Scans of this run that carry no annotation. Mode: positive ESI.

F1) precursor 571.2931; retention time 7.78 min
strong (>30%): 83.0491 105.0340 265.1605 293.1552 311.1645 313.1809 331.1928 332.1980 453.2292 454.2344

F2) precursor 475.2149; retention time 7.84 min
strong (>30%): 293.1551 475.2146
medium (5-30%): 105.0337 247.1483 265.1608 275.1470 297.1852 311.1664 387.2007 439.3621

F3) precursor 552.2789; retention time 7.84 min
strong (>30%): 415.2155
medium (5-30%): 123.0806 249.1098 267.1759 285.1895 295.1703 313.1820 355.1952 416.2174 433.2234

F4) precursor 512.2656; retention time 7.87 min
strong (>30%): 105.0338 435.2189
medium (5-30%): 121.1008 257.1538 267.1762 285.1873 295.1712 313.1816 436.2224 452.2469

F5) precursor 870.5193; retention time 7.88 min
strong (>30%): 81.0698 159.1168 273.1877 275.2041 289.1830 307.1929 333.2454 349.2433 381.2344 639.4301

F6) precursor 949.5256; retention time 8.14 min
strong (>30%): 597.2704
medium (5-30%): 83.0503 515.2673 537.2480 538.2503 598.2702
weak (<5%): 359.2174 375.2663 376.2490 475.2358

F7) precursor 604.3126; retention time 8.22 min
strong (>30%): 309.1507 381.2094
medium (5-30%): 263.1469 281.1550 291.1386 310.1540 327.1604 341.1816 369.1725 409.2033

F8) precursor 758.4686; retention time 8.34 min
strong (>30%): 301.1658 335.2600 561.3806
medium (5-30%): 193.1207 229.1423 261.2223 277.2177 336.2630 527.3708 562.3807

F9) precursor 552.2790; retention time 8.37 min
strong (>30%): 295.1719 415.2146 451.2121
medium (5-30%): 249.1128 267.1747 285.1850 313.1823 355.1887 452.2173 552.2740

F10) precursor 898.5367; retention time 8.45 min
strong (>30%): 301.1658 313.2759 539.3967
medium (5-30%): 227.1271 302.1667 540.3984 557.4070 558.4112
weak (<5%): 267.1588 314.2829

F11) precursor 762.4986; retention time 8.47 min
strong (>30%): 93.0694 95.0864 109.1006 119.0858 139.1089 193.1248 229.1419 239.1675 259.2042 762.5005

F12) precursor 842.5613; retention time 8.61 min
strong (>30%): 335.2577 529.3906 569.4213 609.4553
medium (5-30%): 229.1458 269.1791 349.2369 367.2499 489.3575 627.4678

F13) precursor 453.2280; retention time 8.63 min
strong (>30%): 353.1760 417.3405 418.3409 453.2299
medium (5-30%): 83.0487 85.0642 293.1546 354.1809 393.2088 419.3447

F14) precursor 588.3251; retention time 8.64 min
strong (>30%): 293.1565 311.1683
medium (5-30%): 247.1492 265.1603 275.1424 283.1709 312.1694 393.2083 411.2195 511.2722

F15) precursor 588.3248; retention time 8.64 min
strong (>30%): 293.1564 311.1681
medium (5-30%): 247.1488 265.1604 275.1421 283.1710 312.1693 393.2083 411.2193 511.2724

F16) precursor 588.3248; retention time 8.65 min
strong (>30%): 265.1602 293.1564 311.1681
medium (5-30%): 247.1488 275.1419 283.1707 312.1692 393.2081 411.2188 511.2718

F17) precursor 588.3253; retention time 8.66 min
strong (>30%): 293.1570 311.1685
medium (5-30%): 247.1490 265.1603 275.1425 283.1709 312.1694 393.2090 411.2194 511.2723

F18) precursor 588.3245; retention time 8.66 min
strong (>30%): 293.1567 311.1686
medium (5-30%): 247.1490 265.1601 275.1415 283.1711 312.1697 393.2078 411.2194 511.2726

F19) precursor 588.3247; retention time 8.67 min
strong (>30%): 293.1568 311.1685
medium (5-30%): 247.1489 265.1605 275.1421 283.1710 312.1694 393.2086 411.2196 511.2728

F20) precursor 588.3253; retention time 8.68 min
strong (>30%): 293.1566 311.1687
medium (5-30%): 83.0498 161.0962 247.1490 265.1607 275.1428 283.1707 312.1693 411.2192

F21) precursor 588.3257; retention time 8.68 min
strong (>30%): 293.1572 311.1689
medium (5-30%): 247.1496 265.1606 275.1425 283.1711 312.1698 393.2091 411.2198 511.2726

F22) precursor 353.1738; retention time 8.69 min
strong (>30%): 293.1534
medium (5-30%): 137.1299 156.0908 183.1207 223.1027 223.1248 245.1266 265.1600 294.1601 311.1600

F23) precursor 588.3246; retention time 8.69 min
strong (>30%): 293.1573 311.1692
medium (5-30%): 247.1502 265.1608 275.1428 283.1716 312.1703 393.2091 411.2193 511.2728

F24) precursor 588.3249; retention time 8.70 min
strong (>30%): 293.1575 311.1695
medium (5-30%): 83.0500 247.1500 265.1614 275.1432 283.1721 312.1704 411.2204 511.2739

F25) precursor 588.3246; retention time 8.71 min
strong (>30%): 293.1579 311.1695
medium (5-30%): 227.1091 247.1507 265.1613 275.1434 283.1721 312.1712 393.2099 411.2201

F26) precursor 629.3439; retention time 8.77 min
strong (>30%): 83.0501 265.1592 293.1548 311.1663 353.1776
medium (5-30%): 157.1022 275.1444 283.1690 393.2092 453.2245

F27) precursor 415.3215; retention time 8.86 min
strong (>30%): 397.3119 415.3222
medium (5-30%): 247.2075 398.3154
weak (<5%): 161.1300 175.1478 191.1450 193.1606 221.1531 379.3007

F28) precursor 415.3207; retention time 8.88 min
strong (>30%): 397.3137 415.3230
medium (5-30%): 175.1498 247.2052 379.3071 398.3159
weak (<5%): 119.0865 149.1323 203.1431 229.1961

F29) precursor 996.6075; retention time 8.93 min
strong (>30%): 229.1429 313.2731 467.3723
medium (5-30%): 135.0787 227.1287 267.1608 289.1846 307.1880 563.4278 603.4664

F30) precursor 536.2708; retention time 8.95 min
strong (>30%): 435.2139 436.2186 536.2748
medium (5-30%): 117.0896 147.1173 175.1329 298.1877 335.1618 422.3516 482.3763

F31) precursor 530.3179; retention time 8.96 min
strong (>30%): 295.1759 313.1869
medium (5-30%): 191.1091 249.1671 267.1790 277.1631 285.1894 296.1772 314.1884 395.2284

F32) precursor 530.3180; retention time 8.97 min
strong (>30%): 295.1768 313.1878
medium (5-30%): 83.0509 191.1099 249.1686 267.1796 277.1646 285.1908 296.1778 395.2302

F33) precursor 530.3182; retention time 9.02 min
strong (>30%): 295.1756 313.1866 395.2284
medium (5-30%): 191.1091 249.1675 267.1781 277.1628 285.1888 296.1771 314.1878

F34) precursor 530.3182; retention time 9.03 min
strong (>30%): 295.1755 313.1860 395.2278
medium (5-30%): 191.1082 249.1667 267.1781 277.1622 285.1885 296.1767 314.1873

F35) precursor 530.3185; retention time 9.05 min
strong (>30%): 295.1747 313.1855 395.2268
medium (5-30%): 191.1077 249.1658 267.1773 277.1610 285.1877 296.1748 314.1863

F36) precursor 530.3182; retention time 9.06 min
strong (>30%): 295.1743 313.1850 395.2269
medium (5-30%): 191.1082 249.1660 267.1773 277.1612 285.1873 296.1759 314.1870

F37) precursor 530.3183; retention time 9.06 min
strong (>30%): 295.1738 313.1846 395.2258
medium (5-30%): 83.0499 191.1076 249.1655 267.1768 277.1612 285.1873 296.1749

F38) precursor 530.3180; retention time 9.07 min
strong (>30%): 295.1738 313.1845 395.2263
medium (5-30%): 191.1077 249.1654 267.1765 277.1611 285.1867 296.1749 314.1856

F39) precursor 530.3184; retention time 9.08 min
strong (>30%): 295.1731 313.1841 395.2256
medium (5-30%): 191.1074 249.1651 267.1762 277.1603 285.1863 296.1740 314.1851

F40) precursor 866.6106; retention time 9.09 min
strong (>30%): 295.1708 336.3269
medium (5-30%): 267.1769 277.1602 296.1779 313.1814 319.2998 337.3325 395.2284
weak (<5%): 301.2921

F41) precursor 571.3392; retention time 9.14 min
strong (>30%): 121.1033 241.1496 270.3122 301.2204 308.1457 313.1883 371.2321
medium (5-30%): 223.1333 265.1610 536.3732

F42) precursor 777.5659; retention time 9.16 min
strong (>30%): 301.2176
medium (5-30%): 302.2209 363.2694 381.2811 397.3130 425.3444 441.3391 459.3856 460.3923 477.3593

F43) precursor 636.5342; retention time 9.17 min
strong (>30%): 301.2186
medium (5-30%): 302.2205 336.3285
weak (<5%): 163.0760 319.3015

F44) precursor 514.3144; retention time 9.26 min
strong (>30%): 251.1798 279.1750 379.2292 479.2822
medium (5-30%): 83.0486 209.1359 237.1645 261.1635 280.1803 297.1848

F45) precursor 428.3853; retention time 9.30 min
strong (>30%): 203.1780 428.3874
medium (5-30%): 94.0707 95.0851 119.0828 147.1150 193.0507 311.1686 311.2222 393.3719

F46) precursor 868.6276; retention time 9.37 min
strong (>30%): 313.1814
medium (5-30%): 142.1579 151.1096 228.1934 267.1771 295.1708 314.1842 331.1903 336.3269 352.3231

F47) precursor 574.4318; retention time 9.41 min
strong (>30%): 574.4349
medium (5-30%): 102.0555 183.1258 208.1340 226.1467 300.1816 313.2764 318.1936 530.4083
weak (<5%): 512.3935

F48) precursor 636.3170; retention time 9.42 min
strong (>30%): 293.1543 311.1658
medium (5-30%): 131.0481 161.0963 227.1085 265.1606 275.1416 283.1706 312.1688 559.2708

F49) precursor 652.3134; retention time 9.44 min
strong (>30%): 159.0800 293.1528 311.1673
medium (5-30%): 105.0330 139.0761 237.1245 265.1613 275.1448 353.1733 433.2053

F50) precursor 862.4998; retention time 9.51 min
strong (>30%): 862.5083
medium (5-30%): 81.0729 159.1124 212.1954 269.1651 277.2256 705.3825 815.4404 816.4662 844.4755

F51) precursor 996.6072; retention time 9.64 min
strong (>30%): 267.1588 313.2747
medium (5-30%): 135.0793 229.1414 255.1647 269.1780 273.1875 314.2802 467.3744 507.3987

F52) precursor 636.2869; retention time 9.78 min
strong (>30%): 435.1781 535.2324 536.2382 636.2917
medium (5-30%): 265.1609 293.1526 436.1825 475.2098 476.2170 575.2587

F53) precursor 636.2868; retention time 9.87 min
strong (>30%): 435.1800 535.2352 536.2365 636.2875
medium (5-30%): 249.1649 265.1586 375.1609 436.1805 475.2096 476.2143

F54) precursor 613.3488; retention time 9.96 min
strong (>30%): 95.0836 147.0831 223.1155 227.1260 283.1562 293.1685 295.1743 311.1664 337.2793 545.3787

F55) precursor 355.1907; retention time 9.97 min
strong (>30%): 295.1704 355.1917
medium (5-30%): 267.1766 277.1596 296.1747 313.1766
weak (<5%): 145.1022 183.0788 249.1673 253.1237

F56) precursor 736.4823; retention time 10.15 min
strong (>30%): 301.1652 313.2742 539.3964
medium (5-30%): 302.1689 314.2796 540.3973 557.4097
weak (<5%): 227.1255 229.1427 505.3875

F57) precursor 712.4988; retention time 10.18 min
strong (>30%): 109.1000 121.1017 135.1182 149.1333 159.1172 229.1435 273.1855 277.1827 335.2614 625.4440

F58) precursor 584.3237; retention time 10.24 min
strong (>30%): 161.0600 193.0865
medium (5-30%): 194.0883 353.2123 369.1355 429.1535
weak (<5%): 133.0632 287.1992 315.1986 461.3692

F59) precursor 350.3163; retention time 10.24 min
strong (>30%): 240.2407 314.2776
medium (5-30%): 95.0838 109.1015 239.2357 241.2441 258.2499 313.2740 315.2804 332.2890

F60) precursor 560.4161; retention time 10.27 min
strong (>30%): 229.1430 337.2732 383.2453 491.3743
medium (5-30%): 109.0997 155.1049 173.1184 263.2380 384.2475 492.3784

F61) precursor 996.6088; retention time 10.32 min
strong (>30%): 313.2743 507.4081
medium (5-30%): 241.1428 267.1593 269.1740 273.1867 314.2758 347.2234 587.4664 603.4659

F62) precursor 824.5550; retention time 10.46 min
strong (>30%): 335.2584 349.2392 609.4536 627.4608
medium (5-30%): 257.1867 275.2040 333.2393 336.2638 610.4618 628.4678

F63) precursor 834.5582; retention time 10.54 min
strong (>30%): 313.2737 467.3710
medium (5-30%): 109.0994 137.0940 227.1273 229.1415 307.1873 323.1839 381.2298 603.4619

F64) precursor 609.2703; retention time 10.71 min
strong (>30%): 609.2720
medium (5-30%): 591.2562
weak (<5%): 95.0867 131.0823 133.0989 135.1170 207.1359 531.2396 567.3311 592.2554

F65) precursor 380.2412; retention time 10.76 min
strong (>30%): 232.0748 250.0862 251.0898
medium (5-30%): 233.0794

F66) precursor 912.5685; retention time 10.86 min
strong (>30%): 91.0559 109.0634 109.1019 131.0841 137.0975 149.0943 155.1073 159.1123 229.1469 912.5594

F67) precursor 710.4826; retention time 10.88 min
strong (>30%): 93.0700 95.0508 95.0867 277.2159 335.2603 347.2203 351.2532 381.2234 575.3540 641.4419

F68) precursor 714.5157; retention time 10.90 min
strong (>30%): 95.0846 109.1010 147.1173 229.1431 241.1413 261.2227 277.2206 335.2585 337.2742 611.4709

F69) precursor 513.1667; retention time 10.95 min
strong (>30%): 91.0546
medium (5-30%): 92.0567 224.1073 380.1137 382.2244 438.2844 513.1668
weak (<5%): 181.0990 326.1605 383.2220

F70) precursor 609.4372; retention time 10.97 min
strong (>30%): 393.3530 411.3631
medium (5-30%): 159.1152 191.0550 383.3667 394.3555 412.3642 429.3733
weak (<5%): 157.0994 173.1318

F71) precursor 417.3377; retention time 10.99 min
strong (>30%): 85.0650 417.3380
medium (5-30%): 111.0799 205.1948 399.3269
weak (<5%): 95.0849 109.1001 149.1321 193.1207 381.3156

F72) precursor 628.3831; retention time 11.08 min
strong (>30%): 88.0754 313.1815
medium (5-30%): 131.0515 295.1676 297.1863 314.1857 411.3627 412.3656 413.3748
weak (<5%): 147.1142

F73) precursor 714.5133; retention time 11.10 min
strong (>30%): 95.0851 109.0997 147.1154 229.1431 241.1436 261.2217 335.2594 337.2724 611.4620 627.4625

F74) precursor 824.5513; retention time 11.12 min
strong (>30%): 229.1426 335.2600 349.2366 489.3583 609.4507
medium (5-30%): 261.2206 275.1998 336.2625 529.3883 627.4631

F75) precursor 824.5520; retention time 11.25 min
strong (>30%): 335.2593 349.2391 529.3887 609.4534
medium (5-30%): 269.1751 275.2010 309.2071 336.2628 569.4217 627.4613

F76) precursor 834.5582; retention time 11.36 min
strong (>30%): 267.1608 313.2744 467.3792 507.4045
medium (5-30%): 227.1298 229.1401 255.1593 273.1851 314.2814 603.4643

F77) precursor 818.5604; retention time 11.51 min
strong (>30%): 241.1442 313.2749
medium (5-30%): 273.1851 314.2797 347.2190 365.2317 479.3727 585.4474 587.4672 603.4733

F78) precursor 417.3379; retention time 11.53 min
strong (>30%): 85.0648 205.1949 399.3267 417.3378
medium (5-30%): 95.0854 109.0999 149.1306 191.1794 219.2091 383.3334

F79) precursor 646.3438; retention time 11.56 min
strong (>30%): 131.0500 281.1914 299.2036 569.2957
medium (5-30%): 105.0336 253.1965 271.2067 300.2052 421.2397 570.2956

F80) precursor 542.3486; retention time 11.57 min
strong (>30%): 279.1756
medium (5-30%): 151.1111 195.1159 197.0957 209.1324 237.1283 251.1798 269.1906 280.1788 297.1871

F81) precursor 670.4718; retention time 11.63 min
strong (>30%): 299.2025 301.2167 317.2133 319.2276
medium (5-30%): 271.2058 275.2000 283.2101 283.2643 289.2190 635.4166

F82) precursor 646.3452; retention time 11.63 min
strong (>30%): 131.0499 299.2029 569.2925
medium (5-30%): 105.0337 243.1383 253.1963 271.2071 281.1914 300.2058 570.2963

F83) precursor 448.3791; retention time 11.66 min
strong (>30%): 430.3694 448.3797
medium (5-30%): 431.3728
weak (<5%): 164.0716

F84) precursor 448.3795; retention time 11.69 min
strong (>30%): 430.3700 448.3801
medium (5-30%): 431.3733

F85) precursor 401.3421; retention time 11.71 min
strong (>30%): 161.1319 175.1480 189.1634 191.1792 207.1747 383.3312 401.3438
medium (5-30%): 163.1477 193.1585 365.3207

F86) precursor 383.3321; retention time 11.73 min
strong (>30%): 161.1324 175.1482 191.1795 383.3329
medium (5-30%): 121.1008 149.1306 163.1474 189.1640 203.1802 365.3227

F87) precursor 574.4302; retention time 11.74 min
strong (>30%): 265.1438 283.1563 313.2748 521.3852
medium (5-30%): 107.0510 163.1101 191.1072 209.1174 284.1574 314.2759

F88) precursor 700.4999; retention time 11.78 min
strong (>30%): 93.0694 95.0839 109.1005 121.0621 121.0992 133.1000 147.1155 165.1282 179.1056 273.1837

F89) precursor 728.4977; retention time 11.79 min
strong (>30%): 81.0700 95.0894 107.0845 109.1005 133.1036 147.1165 193.1225 229.1461 269.1800 728.5035

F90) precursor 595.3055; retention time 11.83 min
strong (>30%): 131.0488
medium (5-30%): 103.0533 132.0515 271.2079 281.1872 299.2013
weak (<5%): 241.1626 253.1965 447.2493 534.2598

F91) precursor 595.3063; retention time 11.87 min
strong (>30%): 131.0491
medium (5-30%): 103.0541 132.0518 271.2040 281.1906 299.2016 595.3096
weak (<5%): 119.0858 173.1293 253.1956

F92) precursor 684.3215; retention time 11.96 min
strong (>30%): 393.1701 455.1841 515.2062 516.2084 684.3248
medium (5-30%): 333.1457 394.1731 456.1850
weak (<5%): 311.1629 334.1544

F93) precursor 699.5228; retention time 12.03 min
strong (>30%): 109.1029 159.1149 229.1454 277.2151 335.2599 351.2531 529.3868 530.3950 629.4787 630.4910

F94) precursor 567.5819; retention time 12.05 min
strong (>30%): 284.2961
medium (5-30%): 285.2979 313.1814

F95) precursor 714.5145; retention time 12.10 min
strong (>30%): 109.1032 121.1002 183.1368 227.1294 229.1456 279.2377 334.1664 353.2651 383.2437 645.4695

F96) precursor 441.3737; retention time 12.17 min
strong (>30%): 441.3744
medium (5-30%): 135.1162 149.1324 161.1315 163.1479 175.1482 191.1790 203.1790 207.1737 343.3002

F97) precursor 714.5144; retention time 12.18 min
strong (>30%): 95.0846 109.1008 137.0939 165.1245 227.1268 229.1445 334.1648 337.2753 353.2657 645.4731

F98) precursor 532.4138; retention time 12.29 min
strong (>30%): 259.1541 313.2738 497.3808
medium (5-30%): 241.1426 314.2760 333.2408 455.3490 498.3846 515.3766 532.4160

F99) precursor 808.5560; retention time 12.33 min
strong (>30%): 259.2097 333.2439 335.2577 611.4663
medium (5-30%): 135.1150 147.1166 261.2220 331.2277 593.4634 612.4707

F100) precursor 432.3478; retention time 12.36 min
strong (>30%): 415.3227
medium (5-30%): 137.1314 219.1383 369.3184 371.2962 397.3122 416.3246 432.3480
weak (<5%): 237.1499 398.3208

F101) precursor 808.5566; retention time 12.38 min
strong (>30%): 333.2443 335.2595 611.4683
medium (5-30%): 241.1969 259.2070 261.2228 334.2481 336.2617 593.4581 612.4698

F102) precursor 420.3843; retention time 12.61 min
strong (>30%): 403.3592
medium (5-30%): 205.1958 385.3482 404.3617
weak (<5%): 95.0851 109.1009 111.0808 163.1483 181.1578 386.3504

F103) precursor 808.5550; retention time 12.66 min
strong (>30%): 333.2435 335.2597 611.4691
medium (5-30%): 159.1155 241.1947 259.2061 261.2208 336.2609 593.4548 612.4712

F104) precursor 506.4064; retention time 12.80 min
strong (>30%): 177.0546 233.1382 313.2749 471.3692
medium (5-30%): 141.0895 234.1387 314.2767 331.2861 472.3715 506.4052

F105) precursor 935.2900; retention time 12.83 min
strong (>30%): 425.3800 441.3750 442.3777
medium (5-30%): 229.1959 247.2058 259.2054 426.3829
weak (<5%): 109.1019 241.1966 443.3788

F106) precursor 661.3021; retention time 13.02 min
strong (>30%): 661.3031
medium (5-30%): 515.2498 575.2694 576.2703
weak (<5%): 283.1743 311.1674 459.2165 473.2370 570.3780 598.3638

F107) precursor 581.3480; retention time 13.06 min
strong (>30%): 295.1693
medium (5-30%): 151.1111 225.1297 239.1429 267.1726 277.1605 296.1748 313.1805 383.3686 384.3734

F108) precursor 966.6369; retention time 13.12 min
strong (>30%): 261.2217 313.2741 335.2598 507.4047 591.4966
medium (5-30%): 163.0586 269.1736 314.2766 573.4924 592.4971

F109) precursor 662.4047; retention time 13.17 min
strong (>30%): 299.2015 300.2076 301.2156 318.2198 645.3807
medium (5-30%): 163.0748 327.1625 335.2592 627.3706 646.3863

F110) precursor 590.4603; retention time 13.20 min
strong (>30%): 267.1595 313.2760 505.3907
medium (5-30%): 193.1236 268.1646 314.2766 506.3925
weak (<5%): 175.1166 412.3364 505.4679

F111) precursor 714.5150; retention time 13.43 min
strong (>30%): 95.0484 107.0835 109.0629 109.1013 121.1000 131.0854 149.0949 165.1269 287.1999 383.2429

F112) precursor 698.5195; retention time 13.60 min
strong (>30%): 109.1007 119.0850 121.1016 133.1007 135.0810 135.1167 145.1020 165.1246 237.1505 287.2012

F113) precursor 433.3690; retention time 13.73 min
strong (>30%): 167.0702 433.3700
medium (5-30%): 363.3264
weak (<5%): 97.0283 115.0381 125.0611 168.0733 345.3184 415.3546

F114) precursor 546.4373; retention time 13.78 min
strong (>30%): 273.1710 313.2747 453.3603 511.4013
medium (5-30%): 241.1438 454.3632 512.4017
weak (<5%): 95.0859 314.2780 546.4346

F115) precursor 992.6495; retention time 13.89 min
strong (>30%): 259.2060 333.2436 341.3073 535.4406 617.5149
medium (5-30%): 241.1996 342.3067 349.2397 495.4070 618.5131

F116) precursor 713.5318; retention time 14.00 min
strong (>30%): 95.0483 107.0852 121.1022 123.0806 161.1337 165.1284 181.1229 229.1411 297.1865 713.5337

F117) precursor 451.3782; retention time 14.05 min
strong (>30%): 167.0701 363.3278 433.3695
medium (5-30%): 125.0604 364.3300 434.3716
weak (<5%): 155.0711 168.0759 433.4294 451.3777

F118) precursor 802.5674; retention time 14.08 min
strong (>30%): 313.2747 589.4868
medium (5-30%): 259.2054 275.2012 314.2800 333.2438 349.2363 467.3759 507.4077 590.4891

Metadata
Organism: Euphorbia segetalis
Instrument: Maxis II q-TOF
Preparation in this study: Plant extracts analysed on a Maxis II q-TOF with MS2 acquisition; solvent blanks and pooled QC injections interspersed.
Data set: Various plant parts
MassIVE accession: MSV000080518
